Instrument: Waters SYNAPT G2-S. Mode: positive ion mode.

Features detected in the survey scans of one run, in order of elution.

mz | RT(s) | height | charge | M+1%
829.723 | 566 | 3.8e2 | 1 | 72
795.641 | 566 | 3.7e2 | - | -
820.737 | 566 | 3.6e2 | - | -
149.024 | 566 | 3.5e2 | - | -
856.726 | 566 | 3.3e2 | - | -
431.125 | 566 | 3.3e2 | - | -
199.181 | 566 | 3.2e2 | - | -
838.783 | 566 | 3.1e2 | - | -
550.435 | 566 | 3.1e2 | - | -
551.499 | 566 | 3.0e2 | - | -
550.418 | 567 | 5.1e2 | - | -
782.592 | 567 | 5.0e2 | - | -
313.274 | 567 | 4.6e2 | - | -
869.698 | 567 | 4.6e2 | - | -
826.621 | 567 | 4.4e2 | - | -
626.487 | 567 | 4.0e2 | - | -
133.065 | 567 | 3.9e2 | - | -
665.997 | 567 | 3.5e2 | - | -
350.255 | 567 | 3.4e2 | - | -
760.602 | 567 | 3.2e2 | - | -
820.649 | 568 | 2.0e3 | - | -
459.178 | 568 | 1.0e3 | - | -
341.266 | 568 | 7.8e2 | - | -
726.544 | 568 | 5.3e2 | - | -
522.385 | 568 | 5.1e2 | - | -
827.706 | 568 | 5.0e2 | 1 | 47
583.405 | 568 | 4.7e2 | - | -
817.664 | 568 | 4.4e2 | - | -
823.314 | 568 | 4.3e2 | - | -
665.506 | 568 | 3.7e2 | - | -
658.516 | 568 | 3.5e2 | - | -
812.573 | 568 | 3.2e2 | - | -
319.284 | 569 | 1.5e3 | 1 | 27
503.205 | 569 | 1.3e3 | 1 | 17
443.204 | 569 | 1.0e3 | - | -
523.357 | 569 | 7.9e2 | - | -
531.256 | 569 | 7.4e2 | - | -
519.176 | 569 | 5.6e2 | - | -
688.520 | 569 | 5.5e2 | - | -
768.543 | 569 | 5.4e2 | - | -
357.240 | 569 | 5.4e2 | - | -
612.465 | 569 | 4.8e2 | - | -
483.368 | 569 | 4.2e2 | - | -
870.644 | 569 | 4.2e2 | - | -
717.560 | 569 | 4.0e2 | - | -
512.379 | 569 | 3.8e2 | - | -
724.519 | 569 | 3.3e2 | - | -
379.194 | 569 | 3.0e2 | - | -
373.121 | 570 | 8.9e2 | - | -
465.317 | 570 | 6.3e2 | - | -
481.292 | 570 | 6.0e2 | - | -
380.337 | 570 | 4.8e2 | - | -
487.230 | 570 | 4.2e2 | - | -
363.310 | 571 | 2.2e3 | 1 | 18
600.467 | 571 | 1.9e3 | 1 | 27
730.566 | 571 | 1.3e3 | 1 | 49
357.146 | 571 | 9.2e2 | - | -
644.493 | 571 | 7.8e2 | - | -
908.706 | 571 | 5.4e2 | - | -
727.536 | 571 | 4.9e2 | - | -
686.540 | 573 | 1.5e3 | - | -
284.294 | 573 | 9.8e2 | - | -
533.344 | 573 | 6.8e2 | - | -
385.293 | 573 | 6.6e2 | - | -
445.222 | 573 | 6.4e2 | - | -
679.438 | 573 | 6.4e2 | - | -
473.345 | 573 | 5.9e2 | - | -
777.623 | 573 | 5.5e2 | - | -
635.283 | 573 | 5.1e2 | - | -
575.282 | 573 | 4.2e2 | - | -
665.387 | 573 | 3.8e2 | - | -
690.534 | 573 | 3.3e2 | - | -
512.415 | 574 | 3.6e3 | 1 | 30
598.488 | 574 | 3.1e3 | 1 | 17
468.389 | 574 | 2.8e3 | 1 | 31
556.441 | 574 | 2.5e3 | 1 | 26
407.337 | 574 | 1.5e3 | - | -
483.178 | 574 | 1.2e3 | - | -
451.362 | 574 | 1.0e3 | 1 | 23
489.317 | 574 | 8.0e2 | 1 | 28
591.257 | 574 | 7.7e2 | - | -
547.231 | 574 | 7.6e2 | - | -
467.205 | 574 | 7.3e2 | - | -
401.265 | 574 | 6.1e2 | - | -
445.291 | 574 | 5.6e2 | - | -
747.558 | 574 | 4.8e2 | - | -
517.372 | 574 | 4.7e2 | - | -
480.391 | 574 | 4.6e2 | - | -
822.653 | 574 | 3.5e2 | - | -
190.050 | 574 | 3.3e2 | - | -
621.393 | 574 | 3.1e2 | - | -
554.462 | 575 | 3.1e3 | 1 | 33
733.515 | 575 | 2.5e3 | - | -
424.363 | 575 | 1.6e3 | 1 | 17
339.158 | 575 | 8.7e2 | - | -
429.319 | 575 | 6.6e2 | - | -
577.371 | 575 | 5.2e2 | - | -
797.547 | 575 | 5.0e2 | - | -
490.384 | 575 | 4.6e2 | - | -
481.871 | 575 | 4.6e2 | - | -
579.331 | 575 | 4.3e2 | - | -
703.544 | 575 | 3.7e2 | - | -
215.124 | 575 | 3.3e2 | - | -
239.148 | 575 | 3.2e2 | - | -
689.491 | 576 | 4.6e3 | - | -
510.436 | 576 | 2.7e3 | - | -
385.235 | 576 | 1.3e3 | - | -
355.132 | 576 | 8.2e2 | - | -
776.535 | 576 | 5.7e2 | - | -
594.366 | 576 | 5.6e2 | - | -
667.478 | 577 | 5.8e3 | - | -
405.356 | 577 | 2.4e3 | - | -
466.410 | 577 | 1.4e3 | - | -
449.383 | 577 | 1.4e3 | - | -
383.313 | 577 | 8.0e2 | - | -
688.473 | 577 | 4.4e2 | - | -
794.640 | 578 | 5.2e2 | 1 | 36
688.491 | 579 | 6.6e2 | - | -
577.334 | 579 | 4.4e2 | - | -
750.607 | 580 | 6.6e2 | 1 | 56
571.421 | 580 | 3.8e2 | - | -
557.412 | 581 | 6.4e3 | 2 | 47
579.425 | 581 | 6.4e3 | - | -
392.314 | 581 | 1.1e3 | - | -
284.331 | 581 | 6.2e2 | - | -
354.285 | 581 | 3.8e2 | - | -
538.359 | 581 | 3.7e2 | - | -
187.145 | 581 | 3.4e2 | - | -
493.349 | 582 | 1.1e3 | 1 | 29
439.297 | 582 | 9.2e2 | - | -
423.324 | 582 | 7.2e2 | - | -
689.535 | 582 | 4.7e2 | - | -
848.770 | 582 | 4.5e2 | - | -
815.651 | 582 | 4.4e2 | - | -
551.504 | 582 | 4.0e2 | - | -
832.689 | 582 | 3.3e2 | - | -
825.771 | 582 | 3.2e2 | - | -
513.386 | 584 | 5.1e3 | - | -
776.622 | 584 | 1.2e3 | 1 | 46
737.553 | 584 | 3.9e2 | - | -
753.531 | 584 | 3.9e2 | - | -
351.141 | 584 | 3.7e2 | - | -
512.374 | 584 | 3.4e2 | - | -
829.666 | 584 | 3.4e2 | - | -
838.652 | 584 | 3.2e2 | - | -
799.675 | 584 | 3.2e2 | - | -
731.579 | 584 | 3.1e2 | - | -
732.590 | 584 | 3.1e2 | 1 | 62
387.136 | 585 | 6.7e2 | - | -
301.075 | 585 | 4.5e2 | - | -
335.168 | 585 | 4.2e2 | - | -
668.619 | 585 | 4.2e2 | - | -
577.444 | 585 | 3.5e2 | - | -
842.668 | 585 | 3.2e2 | - | -
469.362 | 586 | 1.3e3 | - | -
732.509 | 586 | 8.9e2 | - | -
371.162 | 586 | 5.4e2 | - | -
403.110 | 586 | 3.8e2 | - | -
876.660 | 587 | 2.6e3 | 1 | 13
519.405 | 587 | 1.5e3 | - | -
510.892 | 587 | 8.6e2 | 2 | 60
684.527 | 587 | 6.8e2 | - | -
772.571 | 587 | 4.8e2 | - | -
468.391 | 587 | 4.5e2 | - | -
1020.773 | 587 | 3.7e2 | - | -
773.586 | 587 | 3.5e2 | 1 | 61
832.633 | 588 | 2.6e3 | - | -
688.485 | 588 | 1.8e3 | 1 | 49
728.551 | 588 | 6.6e2 | - | -
539.379 | 588 | 5.4e2 | - | -
453.441 | 588 | 4.2e2 | - | -
240.232 | 588 | 4.0e2 | - | -
788.607 | 589 | 2.7e3 | 1 | 53
526.430 | 589 | 5.0e2 | - | -
797.557 | 589 | 3.6e2 | - | -
592.131 | 589 | 3.2e2 | - | -
818.672 | 589 | 3.1e2 | - | -
601.434 | 590 | 7.1e2 | - | -
640.498 | 590 | 5.9e2 | - | -
570.458 | 590 | 5.1e2 | - | -
701.568 | 590 | 4.6e2 | - | -
810.757 | 590 | 4.4e2 | - | -
577.373 | 590 | 3.9e2 | - | -
747.581 | 590 | 3.0e2 | - | -
593.344 | 591 | 7.0e2 | - | -
557.402 | 591 | 4.8e2 | - | -
700.519 | 591 | 3.3e2 | - | -
656.530 | 592 | 2.8e3 | - | -
792.588 | 592 | 3.8e2 | - | -
682.515 | 592 | 3.5e2 | - | -
663.458 | 592 | 3.4e2 | - | -
865.681 | 592 | 3.4e2 | - | -
658.530 | 592 | 3.3e2 | - | -
612.503 | 593 | 2.5e3 | - | -
495.308 | 593 | 3.7e2 | - | -
705.494 | 593 | 3.5e2 | - | -
727.545 | 593 | 3.4e2 | - | -
568.478 | 594 | 2.5e3 | - | -
406.330 | 594 | 8.8e2 | - | -
443.184 | 594 | 3.2e2 | - | -
